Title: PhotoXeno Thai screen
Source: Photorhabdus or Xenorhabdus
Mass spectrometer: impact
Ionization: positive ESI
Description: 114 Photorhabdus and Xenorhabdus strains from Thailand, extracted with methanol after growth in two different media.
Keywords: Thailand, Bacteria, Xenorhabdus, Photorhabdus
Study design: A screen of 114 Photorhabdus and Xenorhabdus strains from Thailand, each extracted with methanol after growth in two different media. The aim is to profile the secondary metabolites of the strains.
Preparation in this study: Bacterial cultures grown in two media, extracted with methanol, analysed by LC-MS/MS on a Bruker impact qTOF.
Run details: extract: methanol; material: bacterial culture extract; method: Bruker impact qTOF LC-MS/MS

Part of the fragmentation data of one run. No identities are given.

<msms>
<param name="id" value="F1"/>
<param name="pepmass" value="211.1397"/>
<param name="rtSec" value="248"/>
<m_z>98.059 112.025 113.070 114.090 126.078 127.086 137.071 138.127 139.130 153.066 154.073 155.078 155.153 183.149</m_z>
<intensity>783 64 46 292 43 57 50 463 48 155 999 93 179 319</intensity>
</msms>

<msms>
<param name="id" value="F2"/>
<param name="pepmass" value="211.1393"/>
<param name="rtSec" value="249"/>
<m_z>98.059 99.062 112.026 114.090 126.078 127.086 137.070 138.127 139.131 153.065 154.073 155.078 155.154 183.149</m_z>
<intensity>829 55 74 331 53 71 60 517 65 171 999 106 220 399</intensity>
</msms>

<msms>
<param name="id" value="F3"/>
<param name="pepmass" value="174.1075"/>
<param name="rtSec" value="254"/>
<m_z>97.966 104.049 115.053 117.057 118.065 119.047 119.068 121.074 128.048 129.044 130.062 132.043 135.091 146.059</m_z>
<intensity>86 548 98 166 593 95 91 81 936 108 88 999 132 170</intensity>
</msms>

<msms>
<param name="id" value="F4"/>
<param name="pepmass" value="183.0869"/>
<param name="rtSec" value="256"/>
<m_z>115.054 116.056 128.061 129.069 140.049 141.057 142.064 143.068 154.065 166.066 167.060 168.068 169.071 181.077</m_z>
<intensity>999 98 19 30 51 58 132 21 27 16 32 133 19 41</intensity>
</msms>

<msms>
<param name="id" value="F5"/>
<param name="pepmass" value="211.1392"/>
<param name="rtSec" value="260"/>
<m_z>98.059 99.062 110.059 114.090 115.094 127.086 138.127 139.130 153.065 154.073 155.154 166.123 183.149 194.117</m_z>
<intensity>988 55 115 999 73 126 692 74 108 495 116 98 319 79</intensity>
</msms>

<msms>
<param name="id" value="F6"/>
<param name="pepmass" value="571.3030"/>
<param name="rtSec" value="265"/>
<m_z>116.069 129.102 147.076 183.149 187.071 211.144 213.123 217.134 230.112 244.129 245.129 286.176 287.179 372.237</m_z>
<intensity>169 122 106 567 143 405 110 143 122 106 160 999 123 165</intensity>
</msms>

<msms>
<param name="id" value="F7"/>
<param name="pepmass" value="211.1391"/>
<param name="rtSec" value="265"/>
<m_z>98.059 99.062 110.059 114.091 115.093 127.086 138.127 139.130 153.065 154.073 155.154 166.123 183.149 194.117</m_z>
<intensity>999 62 75 559 45 106 500 70 57 359 86 40 216 45</intensity>
</msms>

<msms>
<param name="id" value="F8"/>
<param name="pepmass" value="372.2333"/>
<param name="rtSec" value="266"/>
<m_z>112.087 126.102 159.092 188.070 205.098 230.164 256.212 279.198 279.699 284.208 342.712 355.212 363.724 372.238</m_z>
<intensity>17 33 65 66 38 33 19 350 93 18 18 19 20 999</intensity>
</msms>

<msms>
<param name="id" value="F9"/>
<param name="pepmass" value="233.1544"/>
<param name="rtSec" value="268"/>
<m_z>98.021 98.094 99.090 129.101 130.065 132.100 155.118 183.113 184.115 185.070 185.166 191.119 220.143 231.171</m_z>
<intensity>67 54 49 185 88 142 129 999 100 56 44 67 157 94</intensity>
</msms>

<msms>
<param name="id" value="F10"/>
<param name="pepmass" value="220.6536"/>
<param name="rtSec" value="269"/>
<m_z>103.053 104.051 108.067 117.057 120.079 130.065 134.955 145.076 146.025 165.069 177.135 191.086 192.091 193.131</m_z>
<intensity>246 271 246 203 553 268 196 171 189 214 196 999 278 178</intensity>
</msms>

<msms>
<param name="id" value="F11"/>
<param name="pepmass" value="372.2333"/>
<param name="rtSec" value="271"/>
<m_z>112.086 126.101 159.092 188.070 205.097 223.157 225.171 256.196 270.193 279.198 279.699 342.713 363.723 372.238</m_z>
<intensity>16 36 61 63 26 26 17 15 17 281 84 18 14 999</intensity>
</msms>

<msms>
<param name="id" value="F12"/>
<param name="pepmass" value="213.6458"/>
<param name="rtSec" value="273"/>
<m_z>98.059 99.063 99.091 103.052 114.090 120.079 138.128 154.074 155.155 168.104 180.150 183.150 184.151 211.144</m_z>
<intensity>310 52 48 55 242 72 226 126 50 54 39 266 53 999</intensity>
</msms>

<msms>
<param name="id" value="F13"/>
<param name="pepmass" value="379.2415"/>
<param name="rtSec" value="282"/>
<m_z>112.086 126.102 159.092 188.071 205.097 230.165 239.187 256.214 286.206 286.707 287.208 349.722 370.733 379.246</m_z>
<intensity>17 41 59 72 30 29 18 18 323 88 15 18 17 999</intensity>
</msms>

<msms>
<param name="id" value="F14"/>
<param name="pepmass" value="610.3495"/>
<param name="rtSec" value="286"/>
<m_z>169.133 183.149 197.128 211.144 212.103 213.123 217.133 229.155 245.114 296.197 325.187 383.229 553.334 554.337</m_z>
<intensity>238 267 477 312 467 699 216 999 966 355 224 227 724 244</intensity>
</msms>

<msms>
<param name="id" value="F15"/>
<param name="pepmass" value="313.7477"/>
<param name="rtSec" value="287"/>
<m_z>114.091 115.094 142.086 143.089 150.129 171.149 185.165 188.176 196.133 213.160 214.162 220.169 301.261 313.752</m_z>
<intensity>968 65 999 81 57 76 203 296 66 440 53 78 101 109</intensity>
</msms>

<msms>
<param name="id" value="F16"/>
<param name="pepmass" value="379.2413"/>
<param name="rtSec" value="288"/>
<m_z>126.102 159.092 188.071 205.098 230.165 239.187 256.213 284.209 286.206 286.707 287.208 301.235 349.721 379.246</m_z>
<intensity>35 58 67 28 33 16 16 15 308 93 18 15 19 999</intensity>
</msms>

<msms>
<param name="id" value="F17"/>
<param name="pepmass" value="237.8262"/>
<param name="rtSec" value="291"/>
<m_z>110.070 111.042 120.080 121.082 131.047 159.091 166.087 191.153 192.102 193.104 197.152 198.155 220.089 223.167</m_z>
<intensity>36 25 999 112 22 26 110 22 186 41 105 23 23 23</intensity>
</msms>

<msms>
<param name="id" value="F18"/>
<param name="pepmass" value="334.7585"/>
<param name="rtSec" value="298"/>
<m_z>100.075 114.090 115.094 131.128 142.086 143.089 185.165 186.168 213.161 214.164 230.198 326.245 327.248 334.763</m_z>
<intensity>44 999 66 48 874 63 429 44 503 58 180 442 78 153</intensity>
</msms>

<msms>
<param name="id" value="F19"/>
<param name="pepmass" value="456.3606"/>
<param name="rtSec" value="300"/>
<m_z>98.059 116.070 120.079 126.054 141.138 169.134 170.136 197.128 198.132 229.155 263.139 264.142 360.192 361.195</m_z>
<intensity>177 38 53 184 39 594 48 561 50 62 897 119 999 183</intensity>
</msms>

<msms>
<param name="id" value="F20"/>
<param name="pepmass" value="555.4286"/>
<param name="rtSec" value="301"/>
<m_z>126.054 155.118 183.113 195.113 200.139 201.142 215.138 228.134 229.155 230.158 325.187 326.207 327.210 328.214</m_z>
<intensity>45 46 45 30 215 26 47 77 598 72 39 999 185 26</intensity>
</msms>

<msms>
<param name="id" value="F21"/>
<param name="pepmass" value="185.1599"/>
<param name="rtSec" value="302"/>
<m_z>100.932 106.904 110.059 112.109 115.054 116.050 118.941 120.080 142.067 143.072 144.041 144.080 145.050 183.091</m_z>
<intensity>190 175 247 196 582 196 206 273 227 278 330 551 232 999</intensity>
</msms>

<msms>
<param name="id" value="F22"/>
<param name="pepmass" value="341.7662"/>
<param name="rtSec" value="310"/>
<m_z>112.086 114.091 120.080 140.143 142.089 169.108 185.165 197.165 213.160 214.130 229.154 230.158 244.213 326.244</m_z>
<intensity>167 376 96 383 285 144 201 95 249 441 999 115 107 193</intensity>
</msms>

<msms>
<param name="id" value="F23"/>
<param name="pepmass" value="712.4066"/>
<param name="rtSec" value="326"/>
<m_z>141.102 181.097 183.124 183.149 217.134 223.119 229.155 292.175 320.172 439.245 440.248 540.339 599.329 712.412</m_z>
<intensity>41 24 50 21 30 73 151 19 44 91 28 20 46 999</intensity>
</msms>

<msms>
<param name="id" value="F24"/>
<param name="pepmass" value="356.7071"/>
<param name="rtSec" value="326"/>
<m_z>155.105 160.022 169.103 183.124 223.119 229.155 239.027 240.145 241.043 267.023 296.049 314.060 342.055 343.058</m_z>
<intensity>403 329 150 116 112 891 932 396 509 359 145 158 999 136</intensity>
</msms>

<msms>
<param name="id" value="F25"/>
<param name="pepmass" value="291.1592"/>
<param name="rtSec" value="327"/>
<m_z>116.070 128.068 129.101 130.064 132.044 157.075 158.059 175.086 186.092 195.091 211.145 219.077 229.132 249.093</m_z>
<intensity>280 207 404 448 299 233 485 440 236 212 614 999 239 233</intensity>
</msms>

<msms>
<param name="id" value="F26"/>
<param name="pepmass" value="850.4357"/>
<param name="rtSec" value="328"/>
<m_z>116.071 201.138 229.132 229.155 230.112 244.130 245.129 257.130 326.206 342.054 360.193 382.135 411.203 850.439</m_z>
<intensity>435 393 372 999 559 519 435 579 949 593 482 385 409 865</intensity>
</msms>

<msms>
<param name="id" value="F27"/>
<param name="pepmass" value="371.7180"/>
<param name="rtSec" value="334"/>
<m_z>116.070 120.080 183.056 185.071 211.050 213.123 229.061 272.094 273.102 274.108 300.113 301.116 346.119 347.122</m_z>
<intensity>72 80 210 435 203 136 92 239 245 72 543 103 999 238</intensity>
</msms>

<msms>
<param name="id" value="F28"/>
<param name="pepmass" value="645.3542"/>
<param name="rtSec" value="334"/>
<m_z>116.070 155.081 183.149 187.108 211.144 217.134 229.155 245.128 263.139 317.161 326.206 360.192 361.194 641.375</m_z>
<intensity>333 146 360 146 278 145 703 169 406 166 245 999 132 195</intensity>
</msms>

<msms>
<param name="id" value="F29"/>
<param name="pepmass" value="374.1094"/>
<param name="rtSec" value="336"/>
<m_z>120.081 171.056 183.055 185.071 211.051 213.125 272.095 273.102 274.108 300.113 301.117 346.118 347.122 374.114</m_z>
<intensity>78 80 228 509 238 87 330 281 105 583 114 999 224 231</intensity>
</msms>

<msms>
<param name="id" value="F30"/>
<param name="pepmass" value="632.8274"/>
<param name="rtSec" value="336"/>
<m_z>116.070 147.076 155.081 229.154 244.129 245.132 263.139 326.207 337.222 360.192 361.195 365.219 530.300 609.337</m_z>
<intensity>67 143 50 225 999 190 80 158 119 653 137 111 95 137</intensity>
</msms>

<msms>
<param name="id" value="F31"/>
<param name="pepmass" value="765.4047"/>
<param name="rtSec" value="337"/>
<m_z>147.075 155.081 183.150 195.114 211.144 229.155 248.124 308.160 308.197 409.244 458.261 530.297 555.314 556.316</m_z>
<intensity>89 90 101 66 75 364 184 86 157 164 77 87 999 339</intensity>
</msms>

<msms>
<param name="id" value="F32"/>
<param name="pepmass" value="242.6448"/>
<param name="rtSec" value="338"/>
<m_z>98.059 103.054 111.043 113.057 120.080 123.004 127.086 142.065 154.071 166.994 197.152 198.161 223.170 239.202</m_z>
<intensity>303 262 390 246 705 246 207 198 335 160 597 230 329 999</intensity>
</msms>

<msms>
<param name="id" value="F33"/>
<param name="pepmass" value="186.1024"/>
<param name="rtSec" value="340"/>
<m_z>98.060 100.074 101.078 102.090 110.060 111.043 115.053 128.070 128.142 129.073 130.086 144.112 163.085 183.092</m_z>
<intensity>70 999 77 92 504 430 174 678 86 95 167 559 305 140</intensity>
</msms>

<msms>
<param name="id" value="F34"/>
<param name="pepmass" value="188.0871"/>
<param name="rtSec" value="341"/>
<m_z>98.058 100.075 101.077 106.064 110.059 111.044 118.065 128.070 129.074 144.113 150.091 163.087 164.107 170.081</m_z>
<intensity>96 999 71 68 601 440 65 906 63 176 69 256 219 70</intensity>
</msms>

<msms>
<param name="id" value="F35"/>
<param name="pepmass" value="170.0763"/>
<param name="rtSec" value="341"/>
<m_z>98.059 99.065 100.075 101.079 110.060 111.044 112.047 118.063 121.076 122.058 128.048 128.069 132.043 157.065</m_z>
<intensity>75 83 999 69 624 406 84 233 55 60 189 355 126 68</intensity>
</msms>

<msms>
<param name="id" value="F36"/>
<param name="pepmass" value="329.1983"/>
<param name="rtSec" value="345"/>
<m_z>120.080 128.070 166.086 169.134 170.081 171.149 184.139 197.129 199.144 200.147 263.139 280.202 296.197 298.213</m_z>
<intensity>580 184 248 168 134 732 366 231 999 113 413 94 155 332</intensity>
</msms>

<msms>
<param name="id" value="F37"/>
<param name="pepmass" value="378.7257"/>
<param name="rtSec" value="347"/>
<m_z>116.070 120.080 159.091 166.086 188.070 205.097 211.108 220.143 229.148 233.164 285.690 286.191 300.203 378.730</m_z>
<intensity>96 133 64 46 82 25 70 66 176 71 340 96 27 999</intensity>
</msms>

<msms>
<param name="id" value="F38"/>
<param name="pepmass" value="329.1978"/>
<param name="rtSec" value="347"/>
<m_z>120.080 166.086 169.134 171.149 172.153 184.139 197.129 199.144 200.148 263.139 280.201 296.197 298.213 324.191</m_z>
<intensity>564 237 174 679 94 348 184 999 118 427 87 135 324 93</intensity>
</msms>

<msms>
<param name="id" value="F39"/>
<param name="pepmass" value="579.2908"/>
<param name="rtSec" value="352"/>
<m_z>116.070 212.103 226.157 229.154 230.158 254.149 326.208 327.210 388.212 435.294 440.252 570.784 577.293 579.296</m_z>
<intensity>125 74 91 846 117 85 999 132 173 83 88 105 72 87</intensity>
</msms>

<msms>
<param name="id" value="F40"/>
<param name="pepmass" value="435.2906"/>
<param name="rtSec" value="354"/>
<m_z>116.070 143.118 171.113 213.159 257.162 258.144 270.181 275.172 320.237 388.255 413.277 413.779 414.280 435.295</m_z>
<intensity>154 533 414 140 121 121 152 169 233 154 999 506 134 662</intensity>
</msms>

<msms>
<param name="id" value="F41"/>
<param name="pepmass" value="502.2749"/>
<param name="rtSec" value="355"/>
<m_z>116.070 117.074 120.080 130.049 134.071 147.076 183.148 184.077 213.123 229.154 247.156 248.158 275.151 485.289</m_z>
<intensity>999 94 81 124 255 87 65 67 94 60 198 60 110 85</intensity>
</msms>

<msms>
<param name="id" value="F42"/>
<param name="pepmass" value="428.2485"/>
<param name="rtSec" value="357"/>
<m_z>169.134 171.113 197.128 199.108 263.139 264.143 296.197 297.187 297.688 298.176 360.192 369.251 397.245 425.192</m_z>
<intensity>141 126 228 260 999 131 221 494 162 529 528 126 659 144</intensity>
</msms>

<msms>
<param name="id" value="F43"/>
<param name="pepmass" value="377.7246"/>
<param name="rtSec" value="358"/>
<m_z>116.070 169.134 170.136 184.139 195.112 197.128 198.133 247.164 263.140 294.181 296.197 297.199 360.192 367.271</m_z>
<intensity>156 511 69 152 71 999 84 131 606 101 899 155 216 145</intensity>
</msms>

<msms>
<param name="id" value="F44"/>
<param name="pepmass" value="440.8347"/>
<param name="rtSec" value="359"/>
<m_z>114.091 116.070 134.070 142.086 169.133 185.165 197.129 213.160 229.155 230.198 263.140 326.244 327.248 388.720</m_z>
<intensity>822 322 140 462 204 658 186 812 156 168 157 999 152 315</intensity>
</msms>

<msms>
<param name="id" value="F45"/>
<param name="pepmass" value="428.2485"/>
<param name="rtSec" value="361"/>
<m_z>169.133 197.128 199.108 263.139 264.142 296.196 297.187 297.688 298.176 345.713 360.192 361.194 395.265 397.245</m_z>
<intensity>129 177 189 999 128 202 594 198 469 133 602 140 131 588</intensity>
</msms>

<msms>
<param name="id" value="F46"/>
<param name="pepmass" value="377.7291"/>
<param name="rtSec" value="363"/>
<m_z>116.069 120.080 169.133 170.060 176.129 183.149 190.125 197.129 229.155 230.158 263.138 265.165 282.192 296.197</m_z>
<intensity>100 92 122 148 186 162 96 215 999 127 240 119 375 195</intensity>
</msms>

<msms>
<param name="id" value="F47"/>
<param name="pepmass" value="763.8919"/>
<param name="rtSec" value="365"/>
<m_z>116.069 147.074 204.088 229.155 244.129 245.131 263.139 274.091 326.207 360.192 361.195 365.221 558.289 656.325</m_z>
<intensity>59 65 70 107 999 167 109 65 174 237 71 53 66 115</intensity>
</msms>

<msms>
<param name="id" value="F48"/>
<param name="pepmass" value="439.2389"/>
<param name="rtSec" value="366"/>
<m_z>107.060 116.070 117.073 130.049 134.071 206.129 229.155 233.139 247.156 248.157 265.156 275.149 408.187 409.191</m_z>
<intensity>63 999 62 54 499 63 107 91 373 114 68 122 211 62</intensity>
</msms>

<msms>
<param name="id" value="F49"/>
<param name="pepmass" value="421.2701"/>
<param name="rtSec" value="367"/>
<m_z>126.102 149.023 159.092 188.071 205.097 229.156 238.156 250.144 255.181 272.195 328.236 328.736 329.237 421.274</m_z>
<intensity>19 41 30 32 18 13 13 16 18 27 179 65 18 999</intensity>
</msms>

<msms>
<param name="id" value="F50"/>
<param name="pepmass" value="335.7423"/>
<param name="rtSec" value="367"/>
<m_z>129.101 130.064 130.086 147.112 171.149 185.165 190.032 199.144 213.160 216.012 234.022 260.197 273.033 293.059</m_z>
<intensity>310 161 388 714 999 721 311 308 566 526 186 737 185 159</intensity>
</msms>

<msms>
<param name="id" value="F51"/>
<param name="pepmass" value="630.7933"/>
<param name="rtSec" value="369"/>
<m_z>116.071 136.075 211.145 229.155 233.126 235.119 326.210 360.191 376.187 474.225 478.728 491.837 560.256 630.799</m_z>
<intensity>227 578 151 264 122 149 195 137 192 113 122 283 163 999</intensity>
</msms>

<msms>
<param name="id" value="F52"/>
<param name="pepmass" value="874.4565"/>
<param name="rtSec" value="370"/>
<m_z>134.070 183.150 211.144 229.155 247.155 275.150 326.206 408.187 521.272 549.266 550.268 600.351 759.400 874.460</m_z>
<intensity>473 230 402 234 443 448 346 598 329 999 282 323 260 802</intensity>
</msms>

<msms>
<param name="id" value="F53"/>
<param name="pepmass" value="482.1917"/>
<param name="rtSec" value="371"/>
<m_z>110.069 116.069 120.080 129.102 147.076 183.149 202.181 211.143 229.155 233.138 244.129 261.135 295.112 374.219</m_z>
<intensity>125 999 131 99 155 202 99 147 226 300 567 207 126 112</intensity>
</msms>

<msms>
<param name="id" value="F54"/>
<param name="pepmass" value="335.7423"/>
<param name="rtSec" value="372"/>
<m_z>129.101 130.086 142.086 147.112 157.064 171.149 172.152 185.164 199.145 213.160 214.163 260.197 261.200 312.228</m_z>
<intensity>245 268 87 570 97 999 79 532 413 453 122 737 173 93</intensity>
</msms>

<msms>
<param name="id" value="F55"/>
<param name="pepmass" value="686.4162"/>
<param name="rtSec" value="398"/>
<m_z>101.070 120.080 147.112 233.165 261.160 275.171 360.193 388.256 389.258 487.325 547.342 556.344 556.848 686.422</m_z>
<intensity>151 279 144 287 136 274 141 626 135 120 182 237 118 999</intensity>
</msms>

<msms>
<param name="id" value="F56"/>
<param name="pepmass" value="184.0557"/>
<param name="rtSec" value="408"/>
<m_z>97.967 102.045 115.054 116.047 118.064 120.044 121.007 128.937 129.057 130.067 138.054 145.928 148.019 156.068</m_z>
<intensity>370 120 302 108 126 536 110 105 265 134 108 93 178 999</intensity>
</msms>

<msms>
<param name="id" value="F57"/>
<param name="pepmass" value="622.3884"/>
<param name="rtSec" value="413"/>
<m_z>116.070 120.079 213.125 229.156 233.164 234.168 261.162 275.171 285.158 326.207 388.254 492.317 492.817 622.394</m_z>
<intensity>89 310 127 162 234 76 71 163 78 98 262 197 123 999</intensity>
</msms>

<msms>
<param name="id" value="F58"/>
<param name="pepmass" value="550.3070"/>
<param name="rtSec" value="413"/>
<m_z>120.080 128.070 140.143 144.102 146.080 170.081 188.092 200.164 201.167 229.154 303.206 326.207 363.227 550.309</m_z>
<intensity>29 142 247 73 58 282 145 999 113 46 30 29 68 49</intensity>
</msms>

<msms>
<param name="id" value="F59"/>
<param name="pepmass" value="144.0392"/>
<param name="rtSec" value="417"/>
<m_z>98.092 100.052 103.056 115.040 115.052 116.049 116.090 117.054 118.062 121.966 125.010 130.069 131.062 142.065</m_z>
<intensity>90 94 75 41 105 999 41 222 116 53 79 113 173 83</intensity>
</msms>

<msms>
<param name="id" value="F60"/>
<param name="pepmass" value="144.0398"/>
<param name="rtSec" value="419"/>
<m_z>102.045 103.053 115.052 115.912 116.048 117.055 118.055 118.069</m_z>
<intensity>49 131 99 70 999 49 61 35</intensity>
</msms>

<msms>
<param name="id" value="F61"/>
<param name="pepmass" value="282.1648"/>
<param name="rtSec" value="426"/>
<m_z>105.033 115.054 142.040 191.086 192.093 193.096 202.078 203.085 204.091 205.101 219.081 220.088 221.092 235.111</m_z>
<intensity>79 80 51 610 823 152 181 218 103 127 75 999 170 105</intensity>
</msms>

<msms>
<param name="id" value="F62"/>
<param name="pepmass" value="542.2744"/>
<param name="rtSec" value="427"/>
<m_z>116.070 136.075 155.082 183.149 213.087 229.154 284.160 337.224 365.218 437.211 485.737 486.242 528.283 528.784</m_z>
<intensity>999 277 156 246 112 232 147 157 98 97 124 122 106 84</intensity>
</msms>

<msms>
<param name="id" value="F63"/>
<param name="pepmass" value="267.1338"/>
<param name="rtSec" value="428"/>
<m_z>97.968 115.053 123.044 147.044 164.107 178.079 179.085 192.091 193.131 207.082 220.087 224.083 225.092 226.095</m_z>
<intensity>547 283 156 169 220 528 487 207 210 290 185 623 999 172</intensity>
</msms>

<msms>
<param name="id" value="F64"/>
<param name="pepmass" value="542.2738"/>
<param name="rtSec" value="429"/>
<m_z>116.070 120.055 136.074 137.079 155.080 183.149 213.088 217.132 229.155 245.128 284.159 312.157 337.225 365.218</m_z>
<intensity>999 219 496 86 253 320 281 210 318 106 222 90 114 86</intensity>
</msms>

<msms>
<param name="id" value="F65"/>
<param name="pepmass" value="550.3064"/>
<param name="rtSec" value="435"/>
<m_z>110.058 128.070 140.143 141.146 144.101 146.081 170.081 188.092 189.097 200.164 201.169 229.154 326.206 363.229</m_z>
<intensity>30 185 217 22 40 53 355 184 26 999 156 36 23 45</intensity>
</msms>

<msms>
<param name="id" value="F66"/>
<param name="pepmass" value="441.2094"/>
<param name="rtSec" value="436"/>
<m_z>112.086 114.102 123.079 211.143 284.123 287.155 293.117 293.143 315.161 319.094 326.206 334.109 338.176 397.224</m_z>
<intensity>999 179 120 148 158 122 301 127 129 129 155 124 141 182</intensity>
</msms>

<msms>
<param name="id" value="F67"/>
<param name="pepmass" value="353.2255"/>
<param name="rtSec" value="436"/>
<m_z>98.096 120.082 126.127 131.049 131.088 150.949 171.054 179.081 189.041 205.073 235.051 241.070 344.108 353.227</m_z>
<intensity>228 409 404 338 214 181 200 195 190 195 176 200 176 999</intensity>
</msms>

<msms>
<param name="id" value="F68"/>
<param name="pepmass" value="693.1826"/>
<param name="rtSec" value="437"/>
<m_z>162.021 179.049 220.097 283.121 296.129 308.091 308.128 309.135 310.143 311.151 312.155 339.054 342.116 343.120</m_z>
<intensity>136 356 914 165 353 668 143 328 147 781 209 168 999 208</intensity>
</msms>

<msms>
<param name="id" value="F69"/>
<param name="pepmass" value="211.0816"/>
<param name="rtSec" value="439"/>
<m_z>98.059 114.091 115.053 140.048 154.072 166.065 167.061 168.068 169.076 170.079 183.150 192.069 193.076 194.079</m_z>
<intensity>131 53 349 126 60 68 277 104 999 169 52 90 735 151</intensity>
</msms>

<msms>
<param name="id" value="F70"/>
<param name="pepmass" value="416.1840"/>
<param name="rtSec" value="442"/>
<m_z>102.054 105.033 116.052 116.069 130.085 131.047 136.099 149.022 162.058 163.062 164.057 165.058 340.174</m_z>
<intensity>42 12 13 13 101 11 123 64 999 79 48 12 23</intensity>
</msms>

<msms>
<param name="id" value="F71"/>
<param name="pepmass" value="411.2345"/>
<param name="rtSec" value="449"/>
<m_z>103.053 110.059 112.112 126.101 128.070 130.086 131.048 283.121 286.142 291.103 319.098 320.097 350.176 392.197</m_z>
<intensity>139 600 137 197 810 999 343 255 281 234 154 315 204 199</intensity>
</msms>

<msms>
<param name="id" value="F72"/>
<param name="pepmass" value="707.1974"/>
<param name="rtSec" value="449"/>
<m_z>179.049 211.020 220.097 233.104 265.030 296.125 306.148 308.090 324.160 325.163 326.208 340.063 356.132 357.134</m_z>
<intensity>33 50 72 46 68 31 33 31 999 236 59 116 236 75</intensity>
</msms>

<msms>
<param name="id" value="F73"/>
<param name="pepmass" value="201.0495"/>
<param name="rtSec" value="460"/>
<m_z>98.059 103.053 115.053 117.068 120.046 124.112 126.046 127.053 128.061 129.068 131.049 145.064 154.072 155.058</m_z>
<intensity>150 359 80 170 92 78 82 712 369 138 171 103 83 999</intensity>
</msms>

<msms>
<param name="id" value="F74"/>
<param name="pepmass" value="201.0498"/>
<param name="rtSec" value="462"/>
<m_z>98.061 103.053 115.053 117.068 120.044 124.110 126.045 127.054 128.061 129.066 131.048 145.064 154.072 155.058</m_z>
<intensity>81 297 135 114 99 60 73 608 284 61 197 212 158 999</intensity>
</msms>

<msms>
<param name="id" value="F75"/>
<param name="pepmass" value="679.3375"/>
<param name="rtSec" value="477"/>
<m_z>217.118 241.133 249.123 269.128 270.131 310.192 314.171 315.174 338.186 339.189 366.181 367.183 463.234 464.237</m_z>
<intensity>112 180 332 999 170 276 415 89 644 128 539 124 259 67</intensity>
</msms>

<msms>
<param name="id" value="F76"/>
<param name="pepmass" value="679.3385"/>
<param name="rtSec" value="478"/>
<m_z>217.118 241.134 249.124 269.128 270.131 310.192 314.171 315.174 338.186 339.190 366.181 367.184 463.235 464.237</m_z>
<intensity>110 185 336 999 185 327 459 65 687 160 519 134 320 82</intensity>
</msms>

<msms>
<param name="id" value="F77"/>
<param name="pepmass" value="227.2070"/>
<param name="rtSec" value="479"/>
<m_z>97.100 102.931 117.934 121.029 121.103 125.069 128.069 134.953 149.023 150.026 156.078 156.949 181.097 202.079</m_z>
<intensity>207 88 97 218 146 196 101 88 999 472 99 106 254 121</intensity>
</msms>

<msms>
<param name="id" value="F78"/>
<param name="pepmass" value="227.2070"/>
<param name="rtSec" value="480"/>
<m_z>97.065 97.099 111.043 116.947 121.029 124.962 125.070 149.023 150.026 154.076 156.083 178.036 182.101 191.084</m_z>
<intensity>51 51 61 48 212 37 48 999 321 37 37 38 40 37</intensity>
</msms>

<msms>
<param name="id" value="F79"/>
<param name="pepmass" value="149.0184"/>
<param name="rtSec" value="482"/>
<m_z>101.995 103.053 104.054 105.067 107.062 108.014 109.017 110.010 111.042 115.979 116.907 117.055 121.029 136.073</m_z>
<intensity>113 999 131 170 96 144 74 122 79 74 153 135 384 92</intensity>
</msms>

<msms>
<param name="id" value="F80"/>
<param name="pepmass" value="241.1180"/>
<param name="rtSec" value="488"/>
<m_z>103.053 105.069 107.048 120.081 135.043 152.061 154.074 163.076 165.069 167.085 194.073 211.075 212.083 239.200</m_z>
<intensity>307 315 630 308 489 228 271 317 555 418 351 751 999 363</intensity>
</msms>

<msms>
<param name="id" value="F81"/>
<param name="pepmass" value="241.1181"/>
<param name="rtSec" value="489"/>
<m_z>103.053 105.069 107.048 135.044 141.069 152.061 165.070 167.084 183.079 195.079 211.076 212.083 213.090 239.202</m_z>
<intensity>275 334 418 526 185 293 454 280 240 182 669 999 321 196</intensity>
</msms>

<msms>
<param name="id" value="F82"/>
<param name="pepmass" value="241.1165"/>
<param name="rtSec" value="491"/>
<m_z>103.054 107.048 135.044 152.061 163.077 165.069 166.076 167.086 195.081 197.060 211.075 212.084 213.090 239.201</m_z>
<intensity>204 559 491 192 225 276 187 214 173 161 503 999 298 302</intensity>
</msms>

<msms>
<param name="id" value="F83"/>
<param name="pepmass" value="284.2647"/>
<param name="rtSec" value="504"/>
<m_z>105.033 142.041 191.086 192.093 193.096 202.078 203.085 204.090 205.101 214.216 219.080 220.088 221.093 235.110</m_z>
<intensity>255 88 447 904 196 158 257 131 156 89 77 999 266 103</intensity>
</msms>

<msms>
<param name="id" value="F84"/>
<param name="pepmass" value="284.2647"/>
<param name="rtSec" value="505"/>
<m_z>105.032 190.077 191.086 192.093 193.097 202.078 203.085 204.091 205.099 214.215 219.078 220.088 221.092 235.114</m_z>
<intensity>89 80 563 999 209 221 290 195 109 142 71 817 225 77</intensity>
</msms>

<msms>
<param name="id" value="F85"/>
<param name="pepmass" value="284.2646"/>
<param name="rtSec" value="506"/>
<m_z>105.034 115.053 190.077 191.085 192.093 193.096 202.078 203.084 204.090 205.099 214.216 220.088 221.092 270.052</m_z>
<intensity>84 80 119 608 874 227 171 281 135 207 85 999 191 79</intensity>
</msms>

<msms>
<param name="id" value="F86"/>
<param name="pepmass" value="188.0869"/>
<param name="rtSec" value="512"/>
<m_z>100.074 100.931 105.068 108.079 117.056 128.937 131.961 135.054 146.096 150.093 163.086 164.090 164.108 176.108</m_z>
<intensity>96 129 100 100 96 90 96 117 84 205 999 107 370 88</intensity>
</msms>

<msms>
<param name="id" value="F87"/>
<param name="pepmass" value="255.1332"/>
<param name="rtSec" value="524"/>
<m_z>103.053 107.048 108.052 123.044 135.043 152.061 165.070 166.077 167.085 176.062 177.069 195.081 213.091 214.095</m_z>
<intensity>282 894 116 114 999 550 637 140 321 151 202 220 700 114</intensity>
</msms>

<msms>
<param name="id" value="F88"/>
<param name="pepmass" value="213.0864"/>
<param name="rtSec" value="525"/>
<m_z>98.059 103.053 107.048 115.054 121.027 128.061 135.043 141.069 152.061 165.071 166.076 167.085 176.062 194.072</m_z>
<intensity>217 302 999 217 173 237 457 181 634 847 205 300 195 174</intensity>
</msms>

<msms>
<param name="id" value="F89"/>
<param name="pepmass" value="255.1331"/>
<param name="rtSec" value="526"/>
<m_z>103.053 107.048 121.028 123.043 135.043 152.062 165.070 166.077 167.085 176.062 177.070 195.080 213.091 214.094</m_z>
<intensity>185 743 82 90 873 397 334 148 340 82 224 216 999 133</intensity>
</msms>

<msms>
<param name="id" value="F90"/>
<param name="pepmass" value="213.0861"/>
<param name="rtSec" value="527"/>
<m_z>103.053 107.048 108.051 115.053 128.062 135.043 141.070 151.054 152.061 165.070 166.076 167.085 176.062 177.069</m_z>
<intensity>347 999 106 166 159 396 112 109 599 698 252 203 204 170</intensity>
</msms>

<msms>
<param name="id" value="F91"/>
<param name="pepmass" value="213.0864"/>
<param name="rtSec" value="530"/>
<m_z>98.059 103.054 107.048 115.054 128.061 135.043 141.070 152.061 165.070 166.076 167.086 176.062 177.069 213.089</m_z>
<intensity>113 258 999 119 113 377 123 382 589 109 204 139 168 136</intensity>
</msms>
